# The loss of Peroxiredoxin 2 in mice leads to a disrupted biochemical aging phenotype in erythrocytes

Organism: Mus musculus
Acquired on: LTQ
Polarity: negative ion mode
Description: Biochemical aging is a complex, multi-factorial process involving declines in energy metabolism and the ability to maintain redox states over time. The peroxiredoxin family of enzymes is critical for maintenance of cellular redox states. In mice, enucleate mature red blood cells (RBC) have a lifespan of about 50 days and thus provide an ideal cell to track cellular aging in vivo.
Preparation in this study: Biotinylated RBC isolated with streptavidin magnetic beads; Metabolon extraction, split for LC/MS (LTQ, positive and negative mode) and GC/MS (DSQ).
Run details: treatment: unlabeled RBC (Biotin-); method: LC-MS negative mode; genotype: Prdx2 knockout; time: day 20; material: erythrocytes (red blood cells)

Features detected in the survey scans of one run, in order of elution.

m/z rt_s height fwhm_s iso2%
691.4 195 1.3e3 3 -
329.6 195 1.1e3 3 -
144.4 195 4.0e3 8 -
160.5 195 2.5e3 3 -
230.0 195 1.9e3 13 -
417.5 195 1.1e3 6 -
328.4 196 2.2e3 15 -
467.1 196 1.6e3 2 -
418.4 196 1.5e3 7 -
293.3 196 1.1e3 2 -
197.0 197 5.9e3 3 -
446.1 197 1.1e3 6 -
274.2 197 1.0e3 3 -
202.3 197 2.5e3 3 -
350.1 197 2.0e3 5 -
194.2 197 1.9e3 4 -
286.6 197 1.5e3 13 -
518.1 197 9.9e2 11 -
272.4 198 1.2e3 9 -
491.8 198 1.7e3 2 -
301.3 198 1.4e3 3 -
344.3 198 9.9e2 3 -
240.1 199 6.5e3 2 -
267.1 199 2.0e3 2 -
492.2 199 1.5e3 3 -
495.7 199 1.4e3 3 -
548.2 199 1.3e3 3 -
218.2 199 1.1e3 7 -
156.4 199 1.6e3 10 -
315.5 199 1.1e3 4 -
528.2 199 1.0e3 2 -
120.4 199 2.3e3 9 -
329.3 200 1.7e3 13 -
361.0 200 1.4e3 3 -
467.1 200 1.3e3 2 -
540.1 200 1.1e3 12 -
245.0 200 5.4e3 4 -
243.1 200 5.1e3 5 -
526.2 200 1.4e3 6 -
434.6 200 1.1e3 9 -
417.8 200 1.1e3 2 -
395.6 200 9.8e2 6 -
418.6 201 1.7e3 2 -
270.3 201 1.2e3 2 -
330.6 202 3.6e3 3 -
246.6 202 1.8e3 11 -
226.1 202 1.1e3 3 -
392.8 202 1.0e3 6 -
208.1 202 7.2e3 2 -
224.2 202 2.3e3 2 -
456.1 202 1.3e3 10 -
252.1 203 1.2e4 3 -
253.2 203 4.7e3 5 -
545.4 203 1.1e3 2 -
365.3 203 1.4e3 6 -
416.9 203 1.1e3 11 -
142.3 204 4.4e3 2 -
287.0 204 1.2e3 10 -
286.1 204 1.0e3 4 -
386.7 204 9.8e2 5 -
266.8 204 2.0e3 6 -
373.6 204 1.3e3 6 -
368.2 204 1.1e3 3 -
201.2 205 2.9e3 8 -
470.5 205 1.1e3 4 -
572.6 205 1.0e3 2 -
313.1 205 6.0e3 2 24
208.1 205 4.7e3 2 -
440.1 205 2.0e3 3 -
518.5 205 1.3e3 11 -
265.0 205 1.3e3 7 -
250.2 205 1.2e3 8 -
266.3 205 1.0e3 4 -
524.3 205 1.4e3 4 -
442.3 205 1.1e3 4 -
426.0 205 1.0e3 8 -
506.3 205 1.0e3 5 -
463.8 205 9.7e2 2 -
406.6 206 1.0e3 4 -
517.3 206 1.0e3 6 -
154.2 206 2.0e3 12 -
396.7 206 1.1e3 6 -
224.1 207 1.5e3 3 -
492.5 207 1.1e3 6 -
432.2 207 6.4e3 2 -
302.6 207 1.6e3 2 -
308.7 207 1.1e3 3 -
249.1 207 1.1e3 21 -
585.9 207 9.9e2 1 -
225.1 208 1.5e3 17 -
240.2 208 1.3e3 5 -
268.6 208 1.1e3 5 -
370.7 208 1.1e3 6 -
327.2 208 1.1e3 2 -
232.1 209 1.7e3 23 -
460.1 209 1.1e3 2 -
472.7 209 1.0e3 4 -
136.2 209 7.3e3 4 -
456.3 209 2.3e3 3 -
434.0 209 1.2e3 10 -
